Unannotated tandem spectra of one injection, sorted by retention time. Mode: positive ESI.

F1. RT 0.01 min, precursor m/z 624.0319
40-100% | 622.028
10-40% | 540.004
0-10% | 477.987	558.015	393.970	475.993	624.034	455.986	413.975

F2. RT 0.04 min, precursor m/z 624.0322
40-100% | 622.029
10-40% | 540.004
0-10% | 477.986	558.013	475.992	624.033	413.974	393.969	455.986	415.972	331.954	289.944

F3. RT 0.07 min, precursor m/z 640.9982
40-100% | 602.023
10-40% | 603.026	582.018	517.997	464.483	393.388	353.882	431.005	435.969	475.867	457.965	498.004	266.892	507.823

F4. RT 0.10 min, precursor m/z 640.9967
40-100% | 602.022	603.022
10-40% | 455.983	393.973	188.009	637.973	260.152	339.174	480.977	518.008	464.028	381.149	387.227	523.109

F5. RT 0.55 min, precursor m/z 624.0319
40-100% | 622.028
10-40% | 540.005
0-10% | 477.989	558.013	475.994	393.970	624.031	455.987	541.009

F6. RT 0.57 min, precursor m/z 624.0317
40-100% | 622.028
10-40% | 540.005
0-10% | 477.988	558.015	393.969	475.993	624.033	455.987

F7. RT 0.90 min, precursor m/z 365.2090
40-100% | 157.098	262.139	284.122	185.163	147.113	185.093	333.177	169.096
10-40% | 244.130	129.101	238.117	227.110	256.128	201.124

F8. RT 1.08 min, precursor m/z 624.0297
40-100% | 622.028
10-40% | 540.004
0-10% | 477.987	558.013	475.991	393.968	624.032	455.988

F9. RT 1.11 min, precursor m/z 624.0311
40-100% | 622.028
10-40% | 540.003
0-10% | 477.987	558.014	393.969	455.984	475.992	624.028	413.973

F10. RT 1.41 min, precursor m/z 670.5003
40-100% | 622.027
10-40% | 623.025	402.336	137.984	370.218	444.349	567.938	524.361	602.031	497.467	520.863	584.390	603.994	540.010

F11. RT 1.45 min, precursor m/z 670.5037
40-100% | 622.025	623.029
10-40% | 624.040	539.009	591.808	272.001	356.962	603.024	519.279	493.263	136.058	296.192	412.855
0-10% | 130.109

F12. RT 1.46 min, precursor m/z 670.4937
40-100% | 622.031
10-40% | 623.038	540.003	624.014	563.413
0-10% | 519.741	336.939	349.069	502.116	114.003	493.944	308.025	527.940	602.004

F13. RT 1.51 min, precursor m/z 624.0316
40-100% | 622.029
10-40% | 540.005
0-10% | 477.988	558.015	393.970	624.032	455.986	475.992

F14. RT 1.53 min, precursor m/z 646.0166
40-100% | 644.009
10-40% | 429.412	506.676	381.122	364.363	401.797	474.080	373.341
0-10% | 341.182	388.972	519.818	117.960	195.001	541.095

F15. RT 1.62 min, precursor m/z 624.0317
40-100% | 622.028
10-40% | 540.005
0-10% | 477.988	558.013	393.970	475.993	455.987	624.032	541.005	413.975

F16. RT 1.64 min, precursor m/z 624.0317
40-100% | 622.028
10-40% | 540.003
0-10% | 477.988	558.013	393.969	475.993	455.987	624.032

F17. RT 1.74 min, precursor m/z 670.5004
40-100% | 622.027
10-40% | 602.004	623.026	478.989
0-10% | 488.831	117.951	136.062	368.810	247.991	333.154	624.031	659.961	239.142	426.242

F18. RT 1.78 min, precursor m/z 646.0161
40-100% | 644.009
10-40% | 531.986	537.887	350.286	469.269	486.265	367.989	622.016	624.975	238.075	335.086	83.070	543.492	557.387

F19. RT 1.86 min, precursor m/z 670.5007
40-100% | 622.025
10-40% | 471.138	623.032	541.015	173.063	554.665	471.527	141.104	557.998	568.275	221.002	336.880	497.560	386.159

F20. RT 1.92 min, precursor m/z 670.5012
40-100% | 622.028
10-40% | 623.029	624.025	540.001	539.171	502.027	558.027	622.096	602.021	514.618	531.312	476.345	613.934	641.038

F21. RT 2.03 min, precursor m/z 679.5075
40-100% | 622.022
10-40% | 627.979
0-10% | 399.232	600.940	187.109	538.012	621.795	650.000	669.057	359.248	639.988	413.968	168.065	279.027

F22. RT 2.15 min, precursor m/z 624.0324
40-100% | 622.028
10-40% | 540.005
0-10% | 477.987	558.016	475.992	393.970	455.986	415.972

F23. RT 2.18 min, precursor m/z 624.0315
40-100% | 622.028
10-40% | 540.004
0-10% | 477.987	558.016	393.969	455.985	475.992

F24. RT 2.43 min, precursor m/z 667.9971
40-100% | 622.025
10-40% | 623.030	540.004	602.010
0-10% | 203.139	625.353	460.161	484.927	471.237	506.201	338.420	223.929	535.264	558.014

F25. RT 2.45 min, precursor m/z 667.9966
40-100% | 622.023
10-40% | 623.032	477.990
0-10% | 359.241	541.993	184.816	429.985	602.033	130.091	396.941	505.422	583.077	315.121	558.029

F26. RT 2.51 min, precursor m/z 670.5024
40-100% | 622.029	623.036
10-40% | 602.034	540.012	351.184	455.997	644.292	414.211	517.783	151.049	527.616	564.027	484.024	281.122

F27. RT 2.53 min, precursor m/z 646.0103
40-100% | 644.007
10-40% | 622.023	644.338	603.016	428.711	402.903	421.350	478.998	284.980	487.727	646.011
0-10% | 205.083	181.096	376.420

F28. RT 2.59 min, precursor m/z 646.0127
40-100% | 644.004
10-40% | 446.937	341.230	464.234	214.909	484.182	617.989	454.195	167.120	354.148	332.040	339.205	347.364	205.862

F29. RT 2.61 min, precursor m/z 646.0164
40-100% | 644.010
10-40% | 514.758	565.446
0-10% | 513.242	376.115	319.205	319.902	393.957	329.202	214.897	230.158	295.196	440.218	393.787

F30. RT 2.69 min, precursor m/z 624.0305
40-100% | 622.028
10-40% | 540.004
0-10% | 477.988	558.016	475.991	455.987	393.970	624.031	415.971

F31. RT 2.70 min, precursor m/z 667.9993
40-100% | 622.026
10-40% | 623.025	602.018	542.003
0-10% | 540.007	396.204	189.088	274.129	619.341	241.097	426.369	260.978	217.138	585.791

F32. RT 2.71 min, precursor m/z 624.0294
40-100% | 622.028
10-40% | 540.004
0-10% | 477.989	558.016	393.970	455.986	475.992	413.976	624.031	415.971

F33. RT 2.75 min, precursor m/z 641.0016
40-100% | 602.021	603.007
10-40% | 371.973	471.164	248.925	622.037	453.805	194.002	460.861	637.971	603.042	619.967	228.919	238.017

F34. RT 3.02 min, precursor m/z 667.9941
40-100% | 622.027
10-40% | 623.037	540.015
0-10% | 602.017	376.104	475.998	102.054	558.009	658.780	477.990	229.922	514.672	503.085	449.820

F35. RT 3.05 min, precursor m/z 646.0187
40-100% | 644.006
10-40% | 173.127	339.226	494.962	476.480	611.171	434.139	378.764	474.544
0-10% | 137.078	177.085	261.149	323.092	545.433

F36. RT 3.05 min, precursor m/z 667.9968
40-100% | 622.026
10-40% | 623.030	624.032
0-10% | 540.005	459.274	553.279	621.865	602.018	510.810	372.166	575.576	304.178	448.744	533.153

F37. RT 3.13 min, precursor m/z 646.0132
40-100% | 644.008
10-40% | 533.240
0-10% | 216.089	158.076	201.123	169.095	489.690	512.985	215.110	366.711	524.220	555.303	308.976	478.663

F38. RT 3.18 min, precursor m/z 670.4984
40-100% | 622.023
10-40% | 623.038	602.011	112.050	540.020	570.645	325.953	223.043	613.771	634.314	641.008	316.101	244.120	393.996

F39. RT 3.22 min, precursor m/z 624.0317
40-100% | 622.028
10-40% | 540.006
0-10% | 558.014	477.988	624.031	393.970	455.984	475.993	331.955

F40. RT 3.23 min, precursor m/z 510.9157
40-100% | 110.070	136.074	175.117
10-40% | 365.195	417.235	248.112	488.279	287.130	158.097	436.222	304.159	280.136	209.101	173.088

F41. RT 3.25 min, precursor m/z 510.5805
40-100% | 110.070	175.121	136.074	488.278	266.124	269.123	181.105	489.285
10-40% | 173.090	215.141	185.125	379.187	201.086	337.197

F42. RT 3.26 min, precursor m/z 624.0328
40-100% | 622.028
10-40% | 540.005
0-10% | 477.987	558.014	624.030	393.970	475.992

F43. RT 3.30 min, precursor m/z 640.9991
40-100% | 602.020
10-40% | 129.104	221.086	562.004	603.022	541.688	598.616	582.009	199.098	374.945	410.658	601.039	395.887	625.359

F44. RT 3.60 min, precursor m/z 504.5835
40-100% | 129.101	136.075
10-40% | 217.085	227.062	171.079	358.115	147.112	219.078	245.076	376.117	310.174	102.058	382.246	202.124

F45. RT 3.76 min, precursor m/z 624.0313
40-100% | 622.029
10-40% | 540.005
0-10% | 477.987	558.015	393.969	475.993	455.986	624.032	541.006

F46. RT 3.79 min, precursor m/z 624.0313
40-100% | 622.028
10-40% | 540.005
0-10% | 477.988	558.015	624.029	393.971	413.974	455.986	475.992

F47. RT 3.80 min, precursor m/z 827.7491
40-100% | 129.102
10-40% | 226.118	244.127	344.125	213.087	240.133	619.303	313.187	183.149	773.882	102.053	185.092	217.080	355.160

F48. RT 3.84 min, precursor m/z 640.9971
40-100% | 602.012	129.100	603.037	540.005	582.023
10-40% | 496.322	329.961	291.817	295.176	276.167	364.093	463.776	448.146	371.189

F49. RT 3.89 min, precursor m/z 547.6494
40-100% | 129.100	226.119	175.117	490.259	325.186	245.125	181.098	229.116	361.216	115.085
10-40% | 185.167	199.106	453.274	326.190

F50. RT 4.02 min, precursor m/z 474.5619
40-100% | 120.080	110.071
10-40% | 201.125	219.118	209.107	187.147	429.271	428.293	215.183	452.745	197.124	370.788	373.391	103.053

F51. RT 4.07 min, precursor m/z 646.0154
40-100% | 644.005
10-40% | 646.011	528.320	518.462	463.218	331.960	159.073	101.074	396.719	432.916	205.137	206.128	463.295	211.121

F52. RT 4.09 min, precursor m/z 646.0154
40-100% | 644.004
10-40% | 156.075	379.201	397.167	360.672	544.289	548.765	110.069	448.862	642.394	327.129	341.232	389.151	526.035

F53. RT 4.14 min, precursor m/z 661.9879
40-100% | 602.019	129.101
10-40% | 603.016	659.940	448.226	511.278	516.412	498.879	641.989	313.219	590.328	201.120	323.876	593.388

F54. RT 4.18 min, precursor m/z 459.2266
40-100% | 136.075	110.070	120.081	237.124	235.117
10-40% | 147.112	283.145	130.085	238.124	257.136	212.119	397.683	111.076	207.120

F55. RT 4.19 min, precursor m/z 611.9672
40-100% | 237.122	238.121	110.072
10-40% | 136.074	166.063	235.119	120.083	265.114	257.137	382.195	213.130	523.931	490.222	610.281

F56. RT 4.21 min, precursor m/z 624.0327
40-100% | 622.028
10-40% | 540.004
0-10% | 477.989	558.015	475.992	455.987	393.970	624.031	413.975

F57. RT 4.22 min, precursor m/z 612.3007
40-100% | 110.073	237.123	265.114
10-40% | 235.117	136.077	120.079	236.122	370.187	601.019	238.125	375.158	467.700	567.886	547.293

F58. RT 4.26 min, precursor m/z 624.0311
40-100% | 622.028
10-40% | 540.005
0-10% | 477.988	558.016	475.993	393.969	624.029	455.986	541.009	413.975	415.971

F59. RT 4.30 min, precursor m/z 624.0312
40-100% | 622.028
10-40% | 540.004
0-10% | 477.989	558.016	393.969	475.993	624.030	455.985

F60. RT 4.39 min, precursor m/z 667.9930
40-100% | 622.027
10-40% | 623.036	602.019	226.158	436.266
0-10% | 371.705	500.859	573.801	433.148	660.697	389.121	414.231	666.389	437.243

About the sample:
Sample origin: Homo sapiens
Instrument: maXis
Study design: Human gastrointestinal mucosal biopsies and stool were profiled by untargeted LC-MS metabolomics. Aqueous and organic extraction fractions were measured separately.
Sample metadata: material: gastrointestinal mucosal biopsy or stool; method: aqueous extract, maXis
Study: Human dataset
Tags: Human, Gastrointestinal tract
MassIVE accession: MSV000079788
